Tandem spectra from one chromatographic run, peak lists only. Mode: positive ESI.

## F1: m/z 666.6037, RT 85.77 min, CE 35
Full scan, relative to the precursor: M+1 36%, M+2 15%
441.7488 22
578.3649 24
606.4691 68
613.3721 33
617.3134 31
625.4553 45
630.9744 61
632.3762 36
648.5819 100
649.5009 31

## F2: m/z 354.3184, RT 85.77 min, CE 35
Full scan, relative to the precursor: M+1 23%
295.1788 6
313.1642 100
331.1763 33
336.3121 61
337.2927 5

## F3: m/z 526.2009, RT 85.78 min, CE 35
319.3696 30
347.3547 26
367.2479 35
379.2769 37
465.3360 38
467.2770 41
480.1779 34
507.4891 62
508.7541 100
509.4371 25

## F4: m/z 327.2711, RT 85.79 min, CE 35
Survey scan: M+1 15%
129.9171 3
142.9767 4
214.1478 5
228.1812 4
250.2405 7
292.2321 3
310.1222 100
311.0021 5

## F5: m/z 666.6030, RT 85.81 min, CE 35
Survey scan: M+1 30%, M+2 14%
311.3005 47
313.2603 42
450.4037 56
606.3702 78
608.5407 53
620.0287 74
630.2988 79
632.0778 41
647.5943 60
648.4420 100

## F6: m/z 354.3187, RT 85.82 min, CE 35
295.1063 5
313.2156 100
331.1003 40
336.2639 43

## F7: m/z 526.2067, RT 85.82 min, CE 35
295.2515 62
341.2408 49
355.3585 64
363.2109 62
451.8443 51
466.3058 47
477.0937 50
507.3759 48
508.3984 74
509.2285 100

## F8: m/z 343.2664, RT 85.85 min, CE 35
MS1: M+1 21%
307.2103 9
325.1828 100

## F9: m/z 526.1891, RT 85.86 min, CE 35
266.9772 15
367.4355 19
425.2704 14
465.2174 15
467.3860 21
484.6678 15
491.7907 18
507.5340 100
508.4365 75
515.6107 21

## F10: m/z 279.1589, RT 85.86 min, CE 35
138.0182 17
148.9908 60
167.0411 100
193.0970 52
204.9285 59
221.1021 83
235.0718 87
243.2443 20
261.2917 62
263.1708 19

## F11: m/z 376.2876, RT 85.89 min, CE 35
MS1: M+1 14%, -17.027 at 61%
125.0588 17
197.1116 18
308.9851 13
313.0814 16
318.2234 18
327.0665 50
340.2896 27
341.0690 23
358.3555 100
359.3183 23

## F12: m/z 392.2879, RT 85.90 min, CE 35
148.9861 100
166.9632 13
279.1266 14
280.2929 15
332.3801 12
340.3841 16
343.2671 12
357.1928 25
374.3234 98
375.1513 36

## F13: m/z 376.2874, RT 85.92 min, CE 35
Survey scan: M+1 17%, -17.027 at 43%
156.9017 21
197.0598 16
275.2553 16
283.1475 16
317.1177 18
330.1852 31
341.3956 42
345.9857 20
358.1963 100
359.1265 54

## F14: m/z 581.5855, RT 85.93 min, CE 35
293.1327 26
351.1207 24
409.2543 33
449.4499 33
493.4437 29
507.2881 40
520.4598 38
521.4299 67
563.3955 100
564.3804 73

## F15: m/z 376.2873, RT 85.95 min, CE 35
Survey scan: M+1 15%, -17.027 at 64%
180.0363 11
204.1314 11
248.0415 16
285.2102 22
319.1836 20
340.7097 19
341.4187 14
345.2085 34
358.3628 100
359.1072 54

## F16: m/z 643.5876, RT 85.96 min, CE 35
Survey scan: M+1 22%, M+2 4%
221.2780 14
441.5283 13
534.9884 12
538.5356 14
544.3251 16
598.4139 12
602.2383 16
609.3724 19
626.3890 100
627.2744 33

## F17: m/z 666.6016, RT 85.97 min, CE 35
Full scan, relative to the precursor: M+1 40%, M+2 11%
291.2164 53
381.3456 41
407.3629 63
491.5686 53
505.2241 51
521.3414 52
607.3819 52
609.6683 73
649.3237 100
650.3599 49

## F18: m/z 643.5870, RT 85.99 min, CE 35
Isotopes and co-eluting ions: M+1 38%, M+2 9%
219.9780 21
301.0659 23
327.2585 20
398.0754 20
440.2038 28
468.5156 24
541.2505 29
582.1525 38
609.4034 23
626.4479 100

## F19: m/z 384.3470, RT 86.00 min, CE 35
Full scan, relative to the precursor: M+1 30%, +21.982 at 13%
239.2177 6
251.2467 5
296.2346 7
324.1037 5
329.1202 7
348.7132 15
349.3607 7
353.2285 7
366.2903 100
367.2624 21

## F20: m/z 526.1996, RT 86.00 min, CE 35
279.1645 20
353.9432 19
452.0086 19
466.4415 23
479.8735 51
489.5731 18
494.1868 20
507.4564 52
508.3163 100
509.1183 38

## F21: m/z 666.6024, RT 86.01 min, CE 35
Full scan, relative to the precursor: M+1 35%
347.2997 22
379.3278 44
407.2068 29
465.2488 34
593.4280 21
607.3830 100
622.8642 24
631.5399 29
649.2280 83
650.2594 38

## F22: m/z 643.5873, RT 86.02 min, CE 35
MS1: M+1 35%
192.9803 34
239.2011 26
412.3371 41
510.7049 26
523.3605 35
527.0256 30
566.6524 44
584.6606 54
626.4038 76
627.3443 100

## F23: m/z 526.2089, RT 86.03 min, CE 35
354.2735 47
437.3100 52
451.4935 37
466.4355 54
467.3793 49
478.0042 38
480.4007 53
507.3297 58
507.9899 100
509.3778 76

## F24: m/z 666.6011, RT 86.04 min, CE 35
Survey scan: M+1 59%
261.2406 39
279.1472 38
423.4333 35
433.3591 42
509.4249 46
551.6827 37
593.3589 52
607.3164 66
621.3799 50
649.4780 100

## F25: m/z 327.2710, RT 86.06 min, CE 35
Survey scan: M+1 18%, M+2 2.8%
174.9761 7
183.1195 4
214.9215 4
251.0327 16
252.8907 29
255.1661 21
283.2430 6
297.2258 7
311.1527 100
311.9641 4

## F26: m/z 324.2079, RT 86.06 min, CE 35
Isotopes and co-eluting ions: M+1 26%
212.0984 3
268.1335 100

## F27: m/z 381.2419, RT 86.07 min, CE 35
235.2096 4
277.2872 4
279.1654 5
293.2939 11
319.2016 3
321.1720 8
323.0429 9
335.3154 6
345.1746 4
363.3527 100

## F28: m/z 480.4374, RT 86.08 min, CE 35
377.2322 10
378.3186 11
420.3172 47
421.2692 14
422.3556 23
423.1039 12
435.5233 16
444.8307 12
462.3857 100
463.1952 41

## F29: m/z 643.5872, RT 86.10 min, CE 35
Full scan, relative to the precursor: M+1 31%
335.0410 50
455.3254 56
469.2182 71
485.1376 60
513.4060 42
514.2449 66
525.4772 52
569.1006 49
608.0574 49
625.5430 100

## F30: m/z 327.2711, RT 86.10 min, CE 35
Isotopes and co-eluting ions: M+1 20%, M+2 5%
136.9690 5
182.9664 8
197.0902 7
229.2255 4
250.9911 13
252.9613 32
255.1123 11
271.2576 5
293.1691 5
311.2559 100

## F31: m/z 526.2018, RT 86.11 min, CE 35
279.2039 49
337.2597 48
384.0152 48
463.4983 40
465.3143 70
466.5341 46
507.2937 81
508.3068 100
509.3232 61
516.8181 61

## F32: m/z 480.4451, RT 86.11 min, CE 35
349.2600 29
352.1074 20
365.1999 26
379.1797 20
418.3829 49
420.4873 38
422.3330 36
423.1888 21
462.0437 100
462.9079 73

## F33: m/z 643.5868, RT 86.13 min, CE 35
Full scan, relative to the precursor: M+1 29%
309.2559 88
325.2190 63
339.2701 64
341.1968 83
393.3684 64
441.2582 75
497.1011 84
555.3016 80
569.1357 77
597.3619 100

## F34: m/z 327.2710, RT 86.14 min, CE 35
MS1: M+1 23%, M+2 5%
174.8829 6
185.1010 6
248.9754 5
250.9559 21
252.9653 34
255.2162 12
287.9777 5
292.9519 6
297.3310 6
311.1974 100

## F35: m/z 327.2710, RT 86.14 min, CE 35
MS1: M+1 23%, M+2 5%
155.0746 3
214.1523 3
228.1357 6
297.1265 3
310.1709 100
311.0931 6

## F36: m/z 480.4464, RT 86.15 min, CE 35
268.2527 17
336.2360 13
366.3146 13
392.3251 13
416.6630 21
418.9460 22
421.3479 37
423.3691 30
462.3835 100
463.2635 37

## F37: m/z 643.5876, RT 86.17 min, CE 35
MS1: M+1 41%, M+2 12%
399.0775 37
429.1669 35
453.2357 54
511.6172 29
547.2775 50
583.4886 93
599.0933 46
611.0562 32
625.2197 53
626.1752 100

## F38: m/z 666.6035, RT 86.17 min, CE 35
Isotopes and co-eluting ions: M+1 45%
275.1035 36
336.2341 34
531.7800 32
579.3151 43
592.3251 46
606.3371 38
608.5182 44
631.4680 41
648.4429 69
649.4738 100

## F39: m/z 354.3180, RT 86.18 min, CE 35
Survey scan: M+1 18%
295.1110 4
313.1547 100
331.2307 31
336.3391 67

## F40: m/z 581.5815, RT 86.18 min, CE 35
293.0032 21
393.3880 24
397.2377 23
409.3914 23
493.4099 30
521.3698 100
535.2261 37
537.4147 28
563.2504 59
564.3987 30

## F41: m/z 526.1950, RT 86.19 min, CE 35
235.0426 27
253.2127 26
294.8021 23
366.2376 25
465.3793 22
466.2352 31
468.1984 23
507.4282 100
508.4392 43
509.1721 35

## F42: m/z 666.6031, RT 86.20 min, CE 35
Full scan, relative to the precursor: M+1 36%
389.2349 37
419.0328 36
480.4197 44
490.3427 39
518.6679 45
606.5786 38
622.3456 38
646.9832 51
648.4449 100
649.2515 59

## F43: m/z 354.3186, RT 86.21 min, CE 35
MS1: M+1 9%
295.1597 9
313.2522 100
326.2859 4
330.9541 39
336.3231 66
337.3079 3

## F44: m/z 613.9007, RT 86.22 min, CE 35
279.2141 44
295.1985 51
369.0607 62
381.2472 53
539.3422 54
553.4886 69
555.8663 51
581.4493 44
595.3204 53
596.3239 100

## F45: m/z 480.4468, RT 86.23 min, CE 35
381.3043 16
407.2630 21
419.3976 22
420.4727 30
422.1623 25
423.3987 16
439.4948 16
452.4446 17
462.3469 100
463.2381 17

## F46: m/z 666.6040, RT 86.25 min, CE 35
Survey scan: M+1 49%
309.3776 34
419.9109 44
564.1919 50
606.4501 100
607.2061 59
631.3060 68
634.4387 34
638.6833 35
648.3165 86
649.2880 51

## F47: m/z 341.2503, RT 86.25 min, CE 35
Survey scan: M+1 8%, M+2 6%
108.9615 3
255.1278 4
307.1902 8
325.1773 100

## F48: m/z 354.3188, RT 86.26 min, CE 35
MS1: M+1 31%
295.2287 6
313.1869 100
331.0383 34
336.2466 54

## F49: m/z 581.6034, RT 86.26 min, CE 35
237.0913 33
295.1948 44
335.3794 31
351.1990 40
423.2432 29
507.2690 30
521.3057 100
523.3089 69
535.0333 31
563.3484 95

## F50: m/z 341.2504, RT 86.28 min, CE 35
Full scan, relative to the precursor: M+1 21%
120.9092 4
135.0309 5
305.2816 5
323.2386 100

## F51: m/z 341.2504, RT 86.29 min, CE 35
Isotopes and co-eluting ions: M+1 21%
123.0802 3
307.1603 8
325.2255 100

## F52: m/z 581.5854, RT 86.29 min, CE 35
377.3260 23
393.2692 23
451.2736 30
507.3879 32
521.3842 31
523.2648 20
535.3519 35
545.4340 19
563.2773 100
564.2462 19

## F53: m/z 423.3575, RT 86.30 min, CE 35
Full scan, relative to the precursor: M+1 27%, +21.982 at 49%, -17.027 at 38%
353.3635 5
362.7380 3
363.3416 4
365.2941 6
370.3028 27
371.4573 11
388.3253 67
405.3911 100
406.3973 49

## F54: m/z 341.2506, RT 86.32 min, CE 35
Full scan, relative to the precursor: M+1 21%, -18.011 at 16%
135.0412 5
247.2836 7
305.1672 3
323.1867 100

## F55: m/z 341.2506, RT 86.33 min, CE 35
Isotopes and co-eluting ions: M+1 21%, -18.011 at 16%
255.0998 3
307.2521 9
325.1356 100

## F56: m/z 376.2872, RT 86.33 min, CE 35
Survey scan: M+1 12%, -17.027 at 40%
137.1029 14
165.0768 14
205.1152 9
234.2504 11
248.0642 13
325.3688 14
341.1297 29
344.9921 17
358.3986 100
359.2085 40

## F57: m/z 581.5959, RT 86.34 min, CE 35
279.2088 22
365.2518 22
409.4512 25
481.3097 22
503.6058 33
507.2447 46
519.3882 27
521.4112 100
563.2998 100
564.2599 40

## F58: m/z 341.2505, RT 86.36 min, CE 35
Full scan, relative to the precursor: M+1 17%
121.1110 5
135.1077 4
305.3448 5
323.2614 100

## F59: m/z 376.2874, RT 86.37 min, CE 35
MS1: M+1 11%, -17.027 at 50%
165.0876 19
177.1079 16
209.2467 16
320.1880 24
331.0258 16
340.8762 63
345.0457 22
345.8706 21
358.3006 100
359.3919 30

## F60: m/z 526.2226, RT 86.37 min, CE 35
339.1257 31
409.2392 37
438.4683 56
442.1807 31
466.3788 48
468.1882 42
472.8856 51
484.7003 31
508.3979 68
509.4004 100

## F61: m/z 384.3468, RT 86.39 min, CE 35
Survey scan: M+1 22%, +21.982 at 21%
210.1820 4
338.3644 100
348.3412 4
366.2191 27
367.1299 6

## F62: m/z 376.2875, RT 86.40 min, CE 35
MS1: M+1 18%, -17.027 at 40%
183.2268 17
267.2002 7
327.1074 12
332.2728 19
335.3428 11
341.2780 9
344.1041 7
345.1938 10
358.3767 96
359.0870 100

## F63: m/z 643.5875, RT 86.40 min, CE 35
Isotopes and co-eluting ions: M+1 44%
295.3383 35
325.2827 38
402.3076 37
511.4546 37
585.3615 40
586.4297 57
598.3936 37
608.4974 63
626.3026 43
627.3277 100

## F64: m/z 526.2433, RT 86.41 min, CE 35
327.2487 83
333.3184 52
335.0844 79
395.2958 53
408.3914 47
451.3799 60
480.3668 70
507.4898 47
508.1964 100
509.1829 95

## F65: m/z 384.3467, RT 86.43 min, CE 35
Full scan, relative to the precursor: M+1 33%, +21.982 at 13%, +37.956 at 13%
282.9711 3
296.3465 4
338.3083 100
366.2516 33
366.9045 3

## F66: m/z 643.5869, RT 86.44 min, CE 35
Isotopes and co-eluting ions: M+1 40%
397.3798 26
471.6755 45
584.3734 42
591.5101 40
602.8754 39
608.8747 38
609.6400 44
620.4994 34
626.5621 100
627.3841 82

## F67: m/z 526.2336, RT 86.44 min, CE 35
311.2141 16
339.1509 20
407.1634 16
412.2015 36
449.0657 16
465.3908 39
468.1525 41
506.8329 23
508.1017 100
509.2057 53

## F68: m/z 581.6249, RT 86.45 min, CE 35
353.2721 28
379.2466 28
409.2964 30
451.2573 73
465.1949 32
493.3759 39
507.3203 31
521.0390 41
535.5616 40
563.2507 100

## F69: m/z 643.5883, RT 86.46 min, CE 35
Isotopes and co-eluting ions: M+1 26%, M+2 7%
368.3212 28
384.1744 43
484.0338 41
506.3585 34
587.3729 43
595.6057 32
598.3544 28
608.9598 86
626.6662 100
627.7134 44

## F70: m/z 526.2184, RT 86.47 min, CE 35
311.3191 20
337.1997 17
352.1299 24
365.0725 20
371.3522 30
405.1729 20
480.1876 20
507.2161 56
508.3387 100
509.2931 38

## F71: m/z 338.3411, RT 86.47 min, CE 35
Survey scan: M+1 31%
149.0726 6
163.1406 5
198.1290 7
226.2694 10
240.2561 6
254.2184 7
282.2680 7
303.3216 64
320.3292 39
321.2710 100

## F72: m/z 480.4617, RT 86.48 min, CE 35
277.1580 30
380.3448 21
401.2285 22
419.1158 23
420.3963 38
422.2030 22
423.4254 36
435.3697 33
462.3929 100
463.3906 37

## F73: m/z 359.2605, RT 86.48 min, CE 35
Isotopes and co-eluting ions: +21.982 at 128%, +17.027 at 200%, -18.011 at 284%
158.9698 4
247.2022 5
251.2260 15
271.1903 7
281.2957 5
303.1671 5
309.1966 4
313.3053 7
341.3648 100
349.9834 5

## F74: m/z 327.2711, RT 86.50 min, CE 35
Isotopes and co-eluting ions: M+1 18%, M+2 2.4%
181.0330 6
183.0308 5
197.0611 4
251.0115 19
252.9508 25
255.1804 9
283.0869 4
293.2270 8
311.1914 100
312.1758 5

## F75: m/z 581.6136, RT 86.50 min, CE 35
393.3661 20
435.3076 22
449.5021 17
465.2807 14
493.3049 41
507.1426 39
521.0381 60
523.3942 14
563.3412 100
564.1445 15

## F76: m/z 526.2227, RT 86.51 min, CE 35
179.1474 27
264.2969 27
420.1425 54
425.2441 26
467.4092 25
494.7244 58
507.3366 59
508.1295 69
508.9854 100
516.8986 39

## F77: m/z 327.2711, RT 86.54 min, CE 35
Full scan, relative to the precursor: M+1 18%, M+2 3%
136.9366 5
174.8756 4
181.1473 4
182.9828 8
251.0009 14
252.9886 29
255.2248 15
283.2054 4
288.0333 5
311.2177 100

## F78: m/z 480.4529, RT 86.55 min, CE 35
281.0244 39
366.1448 42
390.4768 42
422.3986 47
423.3678 43
434.0113 40
442.3883 38
444.4841 45
462.3434 100
463.3361 73

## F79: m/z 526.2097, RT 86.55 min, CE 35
293.2161 41
380.2577 30
457.4095 29
477.3730 49
489.6944 26
491.2581 36
494.6775 45
507.8011 64
508.5339 100
509.3480 42

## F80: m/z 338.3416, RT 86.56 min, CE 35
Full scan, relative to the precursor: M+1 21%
149.0992 5
163.1395 6
198.1582 6
226.2747 8
240.2394 9
268.2588 8
282.3495 4
303.2940 62
320.2925 39
321.3558 100

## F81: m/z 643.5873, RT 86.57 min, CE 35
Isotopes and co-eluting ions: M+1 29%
311.3408 53
422.8597 42
441.0723 46
485.3459 34
549.3178 47
569.3906 49
582.8931 36
583.6006 38
625.4149 100
626.7047 34

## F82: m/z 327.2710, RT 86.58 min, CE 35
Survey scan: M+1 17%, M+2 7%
137.0463 7
183.0508 6
197.1044 4
250.9863 12
252.9884 21
255.1829 15
283.2507 8
293.2496 7
297.3010 9
311.1342 100

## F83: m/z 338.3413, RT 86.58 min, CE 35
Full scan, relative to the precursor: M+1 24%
135.1188 5
148.9854 5
212.1925 5
233.1122 5
240.2455 8
254.1174 6
282.3346 8
302.8374 15
320.2529 26
321.3565 100

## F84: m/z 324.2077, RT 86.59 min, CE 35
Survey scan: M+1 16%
212.0842 4
268.1278 100

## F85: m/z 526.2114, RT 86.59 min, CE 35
340.4166 24
349.4242 42
438.4899 23
454.2634 26
465.1799 47
466.4555 46
467.8815 43
507.3135 50
508.4160 100
509.4987 49

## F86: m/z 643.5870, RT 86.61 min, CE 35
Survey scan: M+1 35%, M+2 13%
194.9759 30
265.0151 25
310.9956 28
367.2554 42
453.3661 36
469.2470 50
540.5927 27
541.5230 39
583.4559 63
625.3515 100

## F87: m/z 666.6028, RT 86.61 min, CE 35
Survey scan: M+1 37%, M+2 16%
462.2892 15
480.8102 16
578.1395 18
580.7765 15
601.7756 19
606.4863 25
608.4824 21
637.0272 15
648.3350 100
649.1506 25

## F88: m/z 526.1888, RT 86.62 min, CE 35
350.2891 45
353.2642 39
379.2021 43
465.4069 38
466.5026 39
467.2981 52
484.9133 47
506.8162 46
507.4850 90
508.7913 100

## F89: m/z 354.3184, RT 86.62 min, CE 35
313.2241 100
331.1894 35
336.3129 49

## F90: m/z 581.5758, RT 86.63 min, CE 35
295.3084 30
407.4238 38
451.3622 38
493.3542 78
507.3211 33
521.3680 89
523.3398 28
535.1934 28
563.2378 100
564.0942 45

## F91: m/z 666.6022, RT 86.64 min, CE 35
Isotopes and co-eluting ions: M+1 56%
311.2971 30
355.1075 24
480.1991 24
594.4852 27
606.5664 27
621.3668 23
622.4003 26
630.3450 66
648.4777 100
649.2938 58

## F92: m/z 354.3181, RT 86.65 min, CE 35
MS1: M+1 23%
295.3419 6
313.3190 100
331.0307 46
336.2493 66

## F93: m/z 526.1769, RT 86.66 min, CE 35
226.1371 34
308.9821 96
353.1988 37
381.1916 72
399.1680 38
423.2725 48
464.4781 48
507.4570 74
508.2737 100
509.0866 55

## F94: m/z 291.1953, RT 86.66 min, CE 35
249.2567 100

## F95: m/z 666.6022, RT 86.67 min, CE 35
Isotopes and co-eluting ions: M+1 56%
295.3561 27
405.2994 23
437.3115 21
521.2010 21
537.2967 24
546.9961 23
553.4272 29
593.3506 44
631.5402 22
649.3506 100

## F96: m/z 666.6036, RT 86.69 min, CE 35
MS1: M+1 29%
292.2769 27
322.3646 28
411.3626 33
420.1664 29
438.2910 28
608.4852 45
609.4884 29
621.9869 74
648.4628 100
649.3897 49

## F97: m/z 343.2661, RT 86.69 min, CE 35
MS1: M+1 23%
249.1463 4
301.1552 3
307.2932 10
325.1453 100

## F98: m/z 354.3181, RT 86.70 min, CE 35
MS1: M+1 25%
295.2128 6
313.1257 100
331.0837 38
335.7991 6
336.4025 60
337.3878 5

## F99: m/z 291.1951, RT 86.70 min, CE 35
249.2099 100

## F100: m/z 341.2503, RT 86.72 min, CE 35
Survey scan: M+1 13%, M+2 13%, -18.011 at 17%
121.0255 4
134.9550 4
209.0636 3
245.2139 3
299.2357 4
305.3001 5
323.2631 100

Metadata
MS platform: LTQ-FT (Thermo Fisher Scientific)
Sample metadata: blank injection
Project: LC-MS analysis of parsley
